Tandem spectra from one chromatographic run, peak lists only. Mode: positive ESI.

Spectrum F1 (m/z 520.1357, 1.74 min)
mz	Abund (%)
177.0544	7.0
178.0255	7.4
193.0477	100.0
194.0537	23.5
215.0304	7.6
331.1013	13.2
355.1010	43.8
356.1076	12.2
501.1563	7.2
520.1354	42.7

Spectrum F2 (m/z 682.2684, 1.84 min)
mz	Abund (%)
121.0643	8.9
175.0402	17.4
207.0674	39.1
208.0652	9.4
222.0672	6.0
413.1656	5.8
520.2077	11.0
680.3521	5.7
680.6465	6.4
682.2681	100.0

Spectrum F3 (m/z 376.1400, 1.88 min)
mz	Abund (%)
151.0395	13.5
172.0761	9.3
188.0735	7.3
202.0871	24.3
230.1199	26.7
243.0892	15.5
272.1323	20.8
296.1291	8.0
332.1528	7.3
376.1375	100.0

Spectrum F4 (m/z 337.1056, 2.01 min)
mz	Abund (%)
101.1078	6.0
121.0287	5.8
130.0700	5.6
159.0234	6.7
174.0563	6.0
177.0535	7.5
187.0126	8.8
196.0939	6.4
312.9292	11.8
337.1035	100.0

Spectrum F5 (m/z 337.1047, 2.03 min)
mz	Abund (%)
147.0437	11.7
189.0710	12.0
208.0550	15.7
210.0539	12.5
240.0528	16.8
266.0623	10.3
276.1112	11.7
294.9190	24.2
335.1111	11.1
337.1044	100.0

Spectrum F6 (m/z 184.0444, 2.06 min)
mz	Abund (%)
91.0552	19.4
116.9790	10.9
122.9964	12.8
125.0412	11.2
131.9757	11.6
142.9577	13.6
151.9702	12.4
159.9703	100.0
160.9776	17.4
177.9783	19.0

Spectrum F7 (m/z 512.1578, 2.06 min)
mz	Abund (%)
175.0393	6.2
187.0377	4.7
229.0864	100.0
230.0897	13.0
231.0892	4.2
391.1413	18.2
392.1423	3.9
509.1325	4.8
512.1619	6.0

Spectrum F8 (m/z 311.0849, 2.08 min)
mz	Abund (%)
143.0008	5.2
178.0248	5.4
193.0493	100.0
194.0526	13.0
219.0150	9.0
237.0292	12.9
279.0637	7.7
288.0684	47.2
291.0396	10.2
300.0764	6.6

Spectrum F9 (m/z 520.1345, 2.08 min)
mz	Abund (%)
193.0490	84.4
194.0526	9.9
215.0352	4.3
331.0979	7.1
355.1029	36.4
356.1075	7.5
366.0791	4.1
375.0883	6.3
501.1556	6.1
520.1353	100.0

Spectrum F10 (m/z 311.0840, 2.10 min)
mz	Abund (%)
193.0487	100.0
203.0198	7.9
219.0187	8.5
237.0289	7.6
273.0250	6.7
279.0640	9.0
288.0676	38.7
291.0406	7.5
297.0817	6.8
300.0742	6.8

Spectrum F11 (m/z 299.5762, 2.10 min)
mz	Abund (%)
112.9894	17.9
140.9824	15.9
161.0157	17.9
175.0245	15.5
193.0481	100.0
194.0556	16.2
212.9799	15.2
219.0149	23.3
237.0296	21.3
288.0663	60.8

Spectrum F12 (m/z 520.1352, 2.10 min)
mz	Abund (%)
193.0489	100.0
207.0650	20.6
207.1369	11.1
215.0316	11.4
219.1745	8.7
331.0938	10.5
355.1021	33.6
356.1127	10.9
501.1559	14.8
520.1375	25.1

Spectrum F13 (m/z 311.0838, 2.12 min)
mz	Abund (%)
105.0279	22.8
178.0259	21.5
193.0502	100.0
207.0665	24.5
269.0723	24.0
272.0744	27.9
280.2959	31.6
281.0803	22.4
288.0657	32.1
309.1262	24.9

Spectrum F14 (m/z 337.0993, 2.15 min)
mz	Abund (%)
128.8391	32.0
204.0351	35.9
219.0133	100.0
229.0971	42.7
280.0706	41.7
294.0661	39.8
317.9314	38.8
321.1437	36.9
335.0759	33.0
335.1271	40.8

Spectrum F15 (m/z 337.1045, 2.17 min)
mz	Abund (%)
84.0801	5.7
152.9708	6.1
207.0637	8.0
287.8869	5.9
294.1179	9.3
294.9269	6.8
312.9314	10.0
313.2184	7.4
335.0920	12.1
337.1022	100.0

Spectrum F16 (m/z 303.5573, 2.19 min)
mz	Abund (%)
161.0607	18.3
201.0033	21.2
203.1757	25.0
217.0875	21.2
219.0649	100.0
222.0135	19.7
223.0551	18.8
237.0207	26.0
241.0627	24.5
259.0858	27.9

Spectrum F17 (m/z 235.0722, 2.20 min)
mz	Abund (%)
85.0261	30.5
105.0697	14.5
127.0305	19.7
171.0472	35.4
175.0371	19.4
186.1066	23.1
203.0695	93.2
224.1017	15.4
230.0947	34.8
235.0728	100.0

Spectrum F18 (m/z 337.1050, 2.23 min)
mz	Abund (%)
161.1351	7.0
193.0890	8.0
224.0639	6.8
229.0838	7.8
236.0269	6.2
245.0279	7.0
275.0728	10.7
312.9113	7.5
331.3808	7.5
337.1035	100.0

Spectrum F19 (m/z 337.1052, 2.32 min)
mz	Abund (%)
160.0766	7.2
161.0214	9.9
175.0959	7.2
183.0521	9.9
203.0338	8.3
224.1061	7.4
278.0430	22.0
305.0179	9.1
321.0687	8.8
337.1039	100.0

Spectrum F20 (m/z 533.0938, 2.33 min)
mz	Abund (%)
231.0417	3.7
278.0417	100.0
279.0443	11.9
280.0376	20.4

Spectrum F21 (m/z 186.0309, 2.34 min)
mz	Abund (%)
126.0111	41.7
132.9888	25.8
143.9595	25.2
151.0210	47.0
160.0295	100.0
169.0033	21.9
169.1516	20.5
177.0339	25.2
178.0187	22.5
186.0319	43.0

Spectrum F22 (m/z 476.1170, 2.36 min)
mz	Abund (%)
147.0427	4.6
191.0586	5.7
206.0819	14.4
207.0637	11.9
213.0419	4.1
228.0624	54.8
229.0632	5.8
390.1237	4.6
432.1252	15.1
476.1165	100.0

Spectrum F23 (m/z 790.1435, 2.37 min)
mz	Abund (%)
278.0412	100.0
279.0447	12.2
280.0379	34.7
281.0368	5.7
533.0930	7.3
535.0956	4.9
788.2908	4.1

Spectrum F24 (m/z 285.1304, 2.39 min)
mz	Abund (%)
85.0284	5.4
95.0844	8.8
171.0497	7.9
186.0570	5.2
188.9720	4.9
220.0529	13.0
234.9490	6.8
246.0493	5.7
262.9514	5.2
285.1293	100.0

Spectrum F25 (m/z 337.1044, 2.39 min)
mz	Abund (%)
172.0571	7.2
177.0543	6.9
232.1266	7.2
294.1228	7.9
295.1289	7.6
307.0744	9.0
313.9232	9.0
321.0957	12.9
326.9179	7.9
337.1036	100.0

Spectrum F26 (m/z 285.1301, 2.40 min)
mz	Abund (%)
85.0283	6.3
163.0651	5.9
205.0807	5.6
213.0786	6.1
220.0497	26.5
242.1185	5.6
261.0247	6.9
262.9483	15.0
273.0749	7.1
285.1318	100.0

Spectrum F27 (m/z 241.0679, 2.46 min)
mz	Abund (%)
160.9533	8.0
161.0502	7.0
181.0487	43.9
186.9242	7.0
187.0761	16.3
203.0697	8.3
219.9897	8.7
229.0359	8.3
234.9476	10.9
241.0699	100.0

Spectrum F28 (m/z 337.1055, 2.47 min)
mz	Abund (%)
203.0302	13.3
207.0652	10.2
254.0597	13.3
287.0711	9.9
294.9178	13.9
312.9299	17.3
316.0789	10.9
335.0705	15.0
335.1205	26.5
337.1070	100.0

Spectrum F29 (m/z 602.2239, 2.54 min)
mz	Abund (%)
160.0068	5.8
175.0613	9.7
195.1343	11.5
216.1041	6.3
234.1113	100.0
235.1143	7.6
396.1689	10.1
421.2203	5.7
599.2319	5.8
602.2250	34.8

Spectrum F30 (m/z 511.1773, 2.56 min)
mz	Abund (%)
205.0836	7.3
223.0980	10.6
245.0770	12.7
281.0774	12.1
299.0825	6.5
425.1401	71.6
426.1415	9.2
508.1871	7.3
509.1742	5.3
511.1784	100.0

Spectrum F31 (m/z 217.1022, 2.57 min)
mz	Abund (%)
121.0396	5.1
121.0639	81.0
122.0655	14.7
134.0595	100.0
135.0638	8.6
138.0912	4.7
158.0710	5.0
176.0616	3.5
176.9339	3.8
217.0994	13.5

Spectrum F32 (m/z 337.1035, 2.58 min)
mz	Abund (%)
175.0401	22.1
184.0759	8.9
189.0053	9.2
199.1966	15.3
219.0120	11.2
229.0829	9.9
263.0931	9.7
296.0696	15.3
297.0818	17.3
337.1025	100.0

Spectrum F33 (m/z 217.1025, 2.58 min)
mz	Abund (%)
93.0698	4.2
103.0536	5.1
106.0626	4.8
121.0632	100.0
128.9879	4.0
134.0603	88.2
163.0306	4.6
179.0433	4.2
201.0763	4.5
217.1005	16.7

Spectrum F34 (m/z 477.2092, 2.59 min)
mz	Abund (%)
115.0349	11.0
133.0489	14.2
133.1024	7.7
165.1020	57.9
183.1119	100.0
209.1525	8.2
296.1504	9.1
346.1665	10.3
474.2170	8.4
477.2090	47.2

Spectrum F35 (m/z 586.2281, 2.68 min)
mz	Abund (%)
147.0427	11.5
175.0369	14.6
207.0667	28.2
216.1032	5.1
218.1169	33.0
219.1200	6.6
380.1703	92.8
381.1758	16.6
382.1781	5.4
586.2256	100.0

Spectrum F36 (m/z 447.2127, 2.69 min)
mz	Abund (%)
121.0286	2.2
121.0635	8.6
134.0593	45.9
135.0627	8.2
152.0728	3.4
152.1070	8.1
296.1105	5.6
400.1272	2.2
445.1573	2.4
447.2118	100.0

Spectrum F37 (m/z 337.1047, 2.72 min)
mz	Abund (%)
133.1048	7.1
177.0445	6.9
218.0458	7.1
222.1656	6.7
296.0761	9.2
303.0625	8.0
305.0860	10.5
319.0536	6.7
329.0703	7.1
337.1077	100.0

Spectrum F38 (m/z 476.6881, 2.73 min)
mz	Abund (%)
130.0623	16.0
170.0598	10.1
229.0895	8.7
251.0607	9.6
347.1213	9.1
436.6818	8.7
444.6847	45.7
445.1933	22.0
469.6885	12.1
476.6876	100.0

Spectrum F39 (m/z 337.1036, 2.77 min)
mz	Abund (%)
140.0730	12.0
145.0287	14.6
177.0569	10.9
221.1335	7.3
233.0767	9.7
260.0381	7.3
272.0616	7.3
305.2689	8.2
313.9370	11.2
337.1055	100.0

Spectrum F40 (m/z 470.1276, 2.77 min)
mz	Abund (%)
133.1049	5.2
161.0474	8.3
187.0732	5.3
189.0396	11.0
222.0755	100.0
223.0769	9.5
243.1026	6.6
254.0524	5.9
425.2019	6.3
470.1274	53.2

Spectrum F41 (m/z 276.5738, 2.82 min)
mz	Abund (%)
119.0475	20.5
147.0410	18.5
161.0132	22.4
175.0410	36.5
203.0220	46.0
207.0661	100.0
222.0457	60.0
234.9543	25.6
256.0575	66.1
265.0766	40.0

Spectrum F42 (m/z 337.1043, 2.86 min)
mz	Abund (%)
175.0379	16.3
200.9807	9.8
215.0014	10.7
231.1023	32.8
232.1028	9.3
240.9829	9.3
291.0134	14.4
293.0943	8.8
316.1034	9.3
337.1047	100.0

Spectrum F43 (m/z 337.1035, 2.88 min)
mz	Abund (%)
175.0406	8.7
207.0634	7.7
219.0168	8.0
231.1019	15.0
234.9886	8.7
279.0965	7.3
282.1020	10.7
294.9134	10.7
312.9256	6.8
337.1031	100.0

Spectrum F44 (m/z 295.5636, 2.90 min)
mz	Abund (%)
175.0419	16.1
189.0547	38.8
203.0723	27.1
219.0148	17.1
227.0687	15.0
237.0266	13.8
245.0808	65.9
259.0974	14.4
284.0564	100.0
293.0594	91.3

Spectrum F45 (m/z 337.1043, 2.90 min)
mz	Abund (%)
177.0561	15.2
191.0190	7.9
227.0284	7.3
228.0696	6.7
242.0726	7.1
258.0856	11.7
267.0996	8.9
276.8979	7.9
297.1299	7.9
337.1025	100.0

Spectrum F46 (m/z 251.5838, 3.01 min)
mz	Abund (%)
116.9811	34.6
128.9835	33.0
158.9953	34.6
160.1098	56.2
177.0039	69.7
192.1393	42.2
195.0210	35.1
220.1332	100.0
237.0263	81.1
248.1272	53.0

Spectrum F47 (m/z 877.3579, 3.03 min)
mz	Abund (%)
175.0370	25.8
207.0650	43.3
281.0800	21.5
288.1250	27.5
450.1691	100.0
451.1666	22.1
495.1513	15.4
677.3505	19.1
776.4290	16.1
859.4470	29.2

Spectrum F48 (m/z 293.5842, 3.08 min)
mz	Abund (%)
98.9758	21.5
105.0333	100.0
157.0187	18.2
175.0273	32.1
177.0079	18.2
217.0369	24.1
219.0168	19.1
224.1035	65.8
243.0146	14.2
261.0302	40.7

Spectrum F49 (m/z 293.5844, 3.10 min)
mz	Abund (%)
105.0334	100.0
140.9844	24.0
157.0171	37.2
175.0284	37.5
177.0062	29.9
195.0165	34.6
224.1044	67.7
225.1083	25.2
251.0668	18.5
261.0284	27.0

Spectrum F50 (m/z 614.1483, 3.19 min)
mz	Abund (%)
177.0326	26.8
189.0559	20.8
201.0523	16.4
231.0450	16.3
249.0368	41.0
258.0332	21.5
273.0572	100.0
289.0558	21.3
580.1503	24.1
614.1495	52.2

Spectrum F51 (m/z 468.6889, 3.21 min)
mz	Abund (%)
130.0639	12.2
289.0624	5.0
304.0775	10.6
330.1408	3.5
375.1500	4.9
413.1966	3.5
460.1839	8.0
466.1398	3.5
467.1803	9.3
468.6896	100.0

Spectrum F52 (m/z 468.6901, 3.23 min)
mz	Abund (%)
130.0660	16.4
207.0465	8.3
280.2418	7.4
297.1689	6.8
304.0825	12.6
411.1695	7.5
454.7025	8.3
460.1852	10.6
467.1832	15.8
468.6892	100.0

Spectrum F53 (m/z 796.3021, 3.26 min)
mz	Abund (%)
105.0339	14.4
127.0384	11.6
207.0669	9.3
224.1073	100.0
242.1180	70.8
243.1185	9.6
692.2590	12.5
749.2957	6.8
792.2565	7.0
796.2963	18.9

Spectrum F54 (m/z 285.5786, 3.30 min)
mz	Abund (%)
162.1205	71.6
185.0790	52.2
189.0105	50.7
189.0860	65.6
192.1378	100.0
211.0626	52.2
220.1339	97.0
254.1193	58.2
259.0698	53.7
268.1334	64.2

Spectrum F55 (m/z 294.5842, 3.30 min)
mz	Abund (%)
109.0305	35.9
160.1112	57.9
182.9958	32.6
192.1361	100.0
219.0177	53.3
220.1340	97.4
237.0291	57.2
248.1283	66.5
266.1378	75.6
286.0802	41.5

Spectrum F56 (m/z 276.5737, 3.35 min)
mz	Abund (%)
160.1033	25.6
177.0094	24.4
189.0547	52.4
192.1401	41.1
219.0163	23.6
220.1311	100.0
234.9506	97.2
248.1328	48.4
252.9634	37.0
275.0732	30.5

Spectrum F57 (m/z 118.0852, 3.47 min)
mz	Abund (%)
116.0052	9.7
118.0867	100.0

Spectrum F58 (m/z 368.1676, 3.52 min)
mz	Abund (%)
145.1013	6.5
159.1175	4.7
210.1162	4.3
247.1357	4.7
315.0835	6.7
321.0803	4.9
350.1523	13.1
350.6582	5.6
359.1608	12.6
368.1665	100.0

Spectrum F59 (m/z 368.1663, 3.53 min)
mz	Abund (%)
91.0433	8.7
175.0436	9.1
237.0389	11.9
307.0180	6.7
315.0787	16.2
328.7233	7.1
359.1642	32.8
359.6636	12.5
360.1654	6.7
368.1656	100.0

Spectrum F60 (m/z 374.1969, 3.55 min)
mz	Abund (%)
172.0760	3.9
202.0872	15.2
215.0983	4.3
230.1167	27.8
231.1189	5.2
272.1289	41.1
327.1618	5.7
354.6527	14.7
355.1574	6.0
374.1956	100.0

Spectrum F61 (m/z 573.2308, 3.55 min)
mz	Abund (%)
98.0306	6.0
119.0858	7.2
216.0593	6.7
219.0141	6.7
270.1284	6.6
399.1882	10.9
459.2036	20.0
525.1494	6.1
529.2442	15.4
573.2325	100.0

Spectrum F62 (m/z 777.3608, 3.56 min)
mz	Abund (%)
183.1485	31.0
205.1021	15.2
207.0633	16.8
224.1061	18.3
225.1086	13.0
243.1178	9.4
269.1234	9.9
312.1982	25.2
760.3243	12.2
777.3608	100.0

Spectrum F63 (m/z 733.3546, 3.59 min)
mz	Abund (%)
354.6536	45.7
376.6695	74.4
377.1703	32.3
664.3419	21.7
692.3380	70.3
693.3431	22.1
708.3690	27.6
714.3802	73.0
715.3903	30.2
733.3564	100.0

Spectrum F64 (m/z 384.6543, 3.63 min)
mz	Abund (%)
105.0324	100.0
135.0863	13.8
207.0586	12.0
323.9784	12.0
360.0479	13.1
362.6526	17.1
363.1401	18.9
363.1637	15.3
383.0725	25.8
384.6513	75.6

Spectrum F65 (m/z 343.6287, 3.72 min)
mz	Abund (%)
134.9962	37.8
195.0169	37.8
220.0947	32.0
229.0983	100.0
250.1026	60.7
259.1089	100.0
263.0934	66.0
271.1160	48.7
272.1038	50.7
280.1173	55.1

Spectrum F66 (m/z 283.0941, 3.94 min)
mz	Abund (%)
156.0793	5.5
168.0759	5.8
169.0648	2.5
197.0515	3.8
198.0689	4.5
198.0921	6.5
255.9481	2.5
263.1006	2.6
268.1259	3.1
283.0945	100.0

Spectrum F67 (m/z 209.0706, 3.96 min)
mz	Abund (%)
84.9587	44.0
125.9867	100.0
173.1393	38.0
176.9859	54.0
184.9679	71.0
185.0593	48.0
189.0527	48.0
198.1247	38.0
201.0572	51.0
209.0706	98.0

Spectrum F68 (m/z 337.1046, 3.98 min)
mz	Abund (%)
159.0044	6.4
193.0578	9.9
205.0887	12.4
243.0945	8.1
265.1732	5.6
279.1794	5.3
294.1025	5.6
312.1689	7.1
321.1019	9.2
337.1042	100.0

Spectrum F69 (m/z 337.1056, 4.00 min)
mz	Abund (%)
99.0807	7.0
216.0612	5.9
249.0159	5.5
282.0909	18.9
284.1762	6.0
307.7290	6.8
312.9285	9.7
317.0039	5.9
334.9225	6.2
337.1027	100.0

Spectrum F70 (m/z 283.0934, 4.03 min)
mz	Abund (%)
180.0839	16.2
181.0897	6.7
184.1078	6.7
196.1116	100.0
197.1202	6.4
210.1269	5.9
224.0957	6.8
225.1290	6.5
266.1534	17.3
283.0974	72.3

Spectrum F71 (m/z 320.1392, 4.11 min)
mz	Abund (%)
130.0679	19.9
232.0991	13.9
256.1343	24.2
263.1166	57.3
264.1204	18.2
281.0784	15.2
288.0519	16.3
289.0695	10.9
318.0982	67.0
320.1418	100.0

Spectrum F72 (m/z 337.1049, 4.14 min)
mz	Abund (%)
156.0679	5.3
161.1315	8.8
201.1486	5.2
201.1691	4.5
212.0202	4.3
219.1761	12.5
242.0874	4.2
282.0966	6.6
285.0950	5.0
337.1046	100.0

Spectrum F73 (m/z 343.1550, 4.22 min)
mz	Abund (%)
123.1158	16.3
253.0807	16.3
256.8845	15.5
271.0950	37.8
285.1144	28.3
286.1252	16.7
295.1000	15.9
313.1429	41.0
325.1397	23.9
343.1579	100.0

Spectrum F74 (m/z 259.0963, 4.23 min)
mz	Abund (%)
189.0589	8.3
203.0750	8.2
205.0509	13.9
215.0580	7.1
227.0728	16.5
229.0508	31.4
230.0555	8.9
234.9499	8.9
244.0720	8.0
259.0984	100.0

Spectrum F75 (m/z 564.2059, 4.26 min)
mz	Abund (%)
113.0211	18.3
170.0929	4.3
207.0668	4.5
288.1205	86.6
289.1225	5.5
299.0697	10.7
337.0995	5.9
397.1232	3.7
562.1697	4.5
564.2070	100.0

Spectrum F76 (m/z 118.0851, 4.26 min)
mz	Abund (%)
117.0702	14.5
118.0679	19.7
118.0866	100.0
118.1218	16.1

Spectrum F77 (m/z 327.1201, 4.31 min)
mz	Abund (%)
207.0857	15.4
229.0620	10.0
242.0878	12.0
271.0929	12.3
282.0950	15.0
283.0963	10.7
285.1120	13.0
291.1023	32.7
294.1048	12.0
327.1195	100.0

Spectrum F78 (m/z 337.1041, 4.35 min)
mz	Abund (%)
155.0309	9.8
195.9747	8.6
214.0950	10.9
236.0872	9.2
276.8902	9.2
294.1008	17.9
297.8477	8.6
300.0901	8.4
315.0640	9.8
337.1073	100.0

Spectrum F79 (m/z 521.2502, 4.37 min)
mz	Abund (%)
181.0876	42.1
191.0926	16.7
196.1128	33.3
238.1626	20.1
248.1456	23.2
294.0788	31.1
315.1513	37.8
503.2410	100.0
504.2382	24.6
521.2472	20.3

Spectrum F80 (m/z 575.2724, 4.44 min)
mz	Abund (%)
160.1122	13.9
192.1377	34.5
220.1329	33.3
248.1260	15.3
280.1541	100.0
281.1578	9.6
296.1254	80.5
297.1291	13.8
302.1370	50.5
303.1393	5.1

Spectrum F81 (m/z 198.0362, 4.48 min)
mz	Abund (%)
143.0177	13.7
145.0476	13.7
148.0825	54.1
160.0790	80.6
174.9383	33.1
176.9454	29.8
189.0298	100.0
192.0952	92.1
192.9407	26.4
198.0348	93.6

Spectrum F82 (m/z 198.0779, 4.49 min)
mz	Abund (%)
132.0773	15.6
138.9521	16.1
146.0938	15.1
162.1265	16.5
174.9703	100.0
176.0129	19.3
176.9391	17.0
178.1150	16.1
192.1342	36.7
198.0775	56.9

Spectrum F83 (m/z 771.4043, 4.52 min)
mz	Abund (%)
159.0901	17.8
213.0949	11.5
286.1481	19.7
298.1332	12.1
302.1304	38.1
387.1465	15.6
672.3419	13.4
753.3992	16.4
768.3179	16.7
771.4064	100.0

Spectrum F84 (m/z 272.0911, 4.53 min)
mz	Abund (%)
160.1174	11.2
200.0697	15.6
207.0207	11.2
212.9227	11.9
214.0452	10.9
228.0602	10.9
229.0723	33.0
249.1049	13.9
257.0670	32.0
272.0945	100.0

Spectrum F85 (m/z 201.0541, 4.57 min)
mz	Abund (%)
141.0396	21.5
145.0861	16.5
160.0243	28.5
169.0337	70.4
171.0811	14.0
176.9785	26.2
178.0403	100.0
187.0435	34.9
198.0766	19.0
201.0532	19.3

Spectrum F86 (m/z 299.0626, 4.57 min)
mz	Abund (%)
106.8682	19.2
140.9759	18.7
229.0491	18.7
229.0887	33.5
260.0883	28.6
265.0579	31.9
274.0774	100.0
275.0746	25.3
283.0842	24.2
289.0705	28.0

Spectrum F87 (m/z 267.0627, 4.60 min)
mz	Abund (%)
115.0710	3.0
151.0324	4.3
217.0833	3.3
234.1107	8.0
239.1614	3.1
242.9683	3.1
245.0681	5.3
247.0819	3.3
251.0663	3.0
267.0649	100.0

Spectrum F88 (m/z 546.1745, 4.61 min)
mz	Abund (%)
245.0879	8.3
256.1351	6.9
267.0643	29.8
268.0645	7.0
285.0726	9.2
302.0995	99.7
302.1351	100.0
303.1017	9.6
303.1415	12.2
526.9974	5.5

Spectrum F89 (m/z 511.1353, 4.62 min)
mz	Abund (%)
267.0611	28.2
269.1733	7.4
273.0564	10.8
282.0814	7.6
303.1295	7.4
395.1851	10.2
413.2053	8.5
476.2203	9.4
501.6971	8.5
511.1336	100.0

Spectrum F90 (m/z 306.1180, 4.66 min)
mz	Abund (%)
134.0596	33.0
163.0113	16.5
181.0768	19.0
198.1320	21.6
243.0921	32.1
245.0844	30.8
259.0926	20.0
267.0653	51.1
283.0999	100.0
304.1398	16.8

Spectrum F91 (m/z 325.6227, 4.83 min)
mz	Abund (%)
113.9615	36.1
166.0680	37.0
192.1343	63.9
216.0923	46.2
239.0587	42.0
280.1534	87.4
282.0960	100.0
285.1112	64.7
297.1148	56.3
308.1699	36.1

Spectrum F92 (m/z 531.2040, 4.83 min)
mz	Abund (%)
161.0584	32.8
477.1835	46.7
483.1707	37.2
486.1915	48.9
490.1770	52.3
490.6807	34.2
493.1838	97.3
499.1826	100.0
499.6825	59.2
501.1754	77.0

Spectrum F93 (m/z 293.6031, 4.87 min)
mz	Abund (%)
107.0828	22.1
128.0612	22.1
133.9462	21.4
171.0792	21.4
185.1972	22.1
201.0978	22.1
206.0749	34.4
251.0805	23.4
282.0984	100.0
285.1012	25.3

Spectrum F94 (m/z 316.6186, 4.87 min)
mz	Abund (%)
105.0309	8.3
149.0609	22.4
200.0872	6.4
221.0853	7.3
269.1107	6.3
273.0909	9.8
282.0941	100.0
285.0970	10.4
291.1009	11.3
294.1052	16.2

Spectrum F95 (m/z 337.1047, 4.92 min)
mz	Abund (%)
81.0682	7.7
104.8995	7.4
144.0829	7.4
234.1010	7.7
294.1035	9.2
295.9319	8.7
303.1052	13.5
304.9272	12.5
310.0653	11.0
337.1073	100.0

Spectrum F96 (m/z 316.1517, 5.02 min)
mz	Abund (%)
149.0595	29.3
153.0823	10.5
175.0387	19.0
176.0536	7.3
185.0652	8.7
199.1141	8.3
202.0619	9.1
274.8883	7.3
284.1151	9.1
316.1509	100.0

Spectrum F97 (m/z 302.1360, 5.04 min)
mz	Abund (%)
201.0557	5.5
229.0399	7.1
254.1500	5.6
258.0771	5.9
259.0849	6.1
269.0678	13.4
272.0515	34.1
287.0790	42.0
288.0784	7.1
302.1352	100.0

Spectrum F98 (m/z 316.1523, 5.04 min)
mz	Abund (%)
149.0573	50.0
150.0629	13.1
175.0389	87.8
189.0529	29.4
203.0670	13.6
237.1219	10.8
270.0777	8.9
299.1617	30.3
301.1833	9.2
316.1507	100.0

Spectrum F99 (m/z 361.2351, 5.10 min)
mz	Abund (%)
81.0299	19.0
125.0536	20.9
201.1249	17.1
235.1048	14.7
239.0903	13.6
259.1682	100.0
271.1729	13.2
309.0595	14.7
345.1326	17.1
361.2342	71.3

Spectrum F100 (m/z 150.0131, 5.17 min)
mz	Abund (%)
89.0499	12.2
91.0553	15.6
105.0301	14.1
122.0195	25.4
126.0080	10.2
131.9240	10.2
131.9877	14.6
146.0309	5.4
150.0122	100.0

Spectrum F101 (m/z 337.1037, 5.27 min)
mz	Abund (%)
98.9754	19.0
116.9854	12.3
134.9984	9.0
195.0785	8.8
212.0963	8.8
216.1120	10.4
234.0905	15.8
243.0955	12.9
294.1161	11.0
337.1032	100.0

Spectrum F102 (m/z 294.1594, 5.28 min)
mz	Abund (%)
127.0145	12.5
134.0600	100.0
135.0647	16.8
195.0304	17.6
206.1199	12.1
214.1007	12.8
245.0343	13.2
253.0884	12.5
281.0666	13.2
294.1625	55.7

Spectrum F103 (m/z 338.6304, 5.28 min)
mz	Abund (%)
98.9752	80.2
116.9858	47.4
134.9957	36.2
153.0100	30.5
158.0099	28.1
176.0237	41.2
216.1149	26.9
234.0905	53.9
243.0975	48.7
337.1053	100.0

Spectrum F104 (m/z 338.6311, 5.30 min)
mz	Abund (%)
98.9751	45.6
116.9855	40.4
140.0015	23.0
158.0132	61.4
176.0224	39.6
216.1136	27.6
234.0913	48.9
243.0945	54.6
273.1089	37.6
337.1038	100.0

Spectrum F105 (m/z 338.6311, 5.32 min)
mz	Abund (%)
116.9859	30.8
139.9966	15.9
158.0139	34.0
176.0226	28.0
216.1139	33.0
234.0878	16.2
243.0955	23.9
252.1015	16.4
295.1022	15.2
337.1046	100.0

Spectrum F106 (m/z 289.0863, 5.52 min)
mz	Abund (%)
175.0385	14.2
211.0756	8.8
229.0852	43.7
248.0582	8.2
251.0679	12.8
257.0649	26.3
266.0705	88.7
275.0740	100.0
278.0826	8.4
287.0822	8.0

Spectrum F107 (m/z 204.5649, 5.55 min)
mz	Abund (%)
88.9664	19.7
147.0711	16.8
160.0160	59.5
168.0786	24.3
169.0847	26.0
170.0414	40.5
171.0809	20.8
191.0499	27.2
192.0378	100.0
193.0599	28.9

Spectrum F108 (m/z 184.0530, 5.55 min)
mz	Abund (%)
76.0921	6.3
133.0424	17.1
152.0313	21.5
159.9687	26.0
161.0356	94.0
164.0477	8.1
170.0403	100.0
179.0477	25.3
182.0484	13.4
184.0545	10.1

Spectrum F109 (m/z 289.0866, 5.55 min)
mz	Abund (%)
161.0358	6.7
175.0400	10.6
229.0870	19.7
251.0676	14.2
257.0630	19.8
266.0699	77.9
273.0625	6.4
275.0745	100.0
276.0792	6.1
287.0864	6.3

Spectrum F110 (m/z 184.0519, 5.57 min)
mz	Abund (%)
97.9681	11.7
143.0259	11.2
152.0320	100.0
157.0625	10.0
161.0365	83.9
169.9813	9.0
170.0396	87.6
179.0476	58.2
182.0502	24.1
184.0524	20.2

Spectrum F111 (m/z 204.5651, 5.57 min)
mz	Abund (%)
87.0645	39.5
141.0201	44.4
160.0169	100.0
161.0305	40.7
170.0442	67.9
180.0624	40.7
181.0495	40.7
185.0621	46.9
191.0563	60.5
192.0367	90.1

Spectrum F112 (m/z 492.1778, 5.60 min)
mz	Abund (%)
251.0665	10.2
264.0997	100.0
265.1017	16.0
269.0758	4.3
282.1094	23.1
401.2436	9.0
445.2361	11.2
446.2401	4.6
489.2242	68.2
490.2282	33.1

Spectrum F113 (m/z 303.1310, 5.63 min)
mz	Abund (%)
194.1119	13.9
195.0607	14.6
218.1119	31.3
228.0970	14.2
239.0993	16.7
240.1063	100.0
241.0929	13.5
249.1173	49.0
262.0998	46.9
287.0706	14.9

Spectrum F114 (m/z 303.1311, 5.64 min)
mz	Abund (%)
171.1095	46.8
206.0983	32.1
227.1199	52.3
240.1100	71.6
249.1120	100.0
259.0908	43.1
273.0767	35.8
287.0757	84.4
290.0792	48.6
303.1357	52.3

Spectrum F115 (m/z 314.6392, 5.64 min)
mz	Abund (%)
206.0783	15.6
218.1123	11.3
227.1197	19.2
240.1091	100.0
248.1057	10.9
249.1150	28.1
252.1193	16.5
257.0834	13.2
262.1060	14.3
271.1082	21.5

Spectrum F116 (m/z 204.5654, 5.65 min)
mz	Abund (%)
95.0868	61.9
147.1203	79.8
160.0156	86.9
161.0389	79.8
161.1303	50.0
163.0314	60.7
172.0257	61.9
175.0417	56.0
192.0359	52.4
193.0592	100.0

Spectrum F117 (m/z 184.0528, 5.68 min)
mz	Abund (%)
97.9682	20.6
152.0305	24.7
156.0472	11.0
159.9661	19.4
161.0350	100.0
170.0417	98.9
170.0832	9.4
173.0451	8.7
179.0478	46.2
182.0544	18.1

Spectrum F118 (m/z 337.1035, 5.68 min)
mz	Abund (%)
125.0066	4.2
132.0869	4.2
179.0542	4.1
210.0586	4.3
273.0602	5.8
294.9212	4.9
303.0540	5.4
306.0486	5.7
335.2278	5.0
337.1031	100.0

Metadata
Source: Citrus sinensis
MS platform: maXis 4G
Preparation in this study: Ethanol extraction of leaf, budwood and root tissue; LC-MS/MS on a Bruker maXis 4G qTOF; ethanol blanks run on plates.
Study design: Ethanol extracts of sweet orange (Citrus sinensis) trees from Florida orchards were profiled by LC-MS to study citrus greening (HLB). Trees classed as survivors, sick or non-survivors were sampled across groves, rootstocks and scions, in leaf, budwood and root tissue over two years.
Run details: genotype: rootstock 897 (Cleo x Flying Dragon Trifoliate); strain: Ruby Red scion; extract: ethanol; health: Sick; setting: orchard grove; disease rating: 4; material: Roots
Study: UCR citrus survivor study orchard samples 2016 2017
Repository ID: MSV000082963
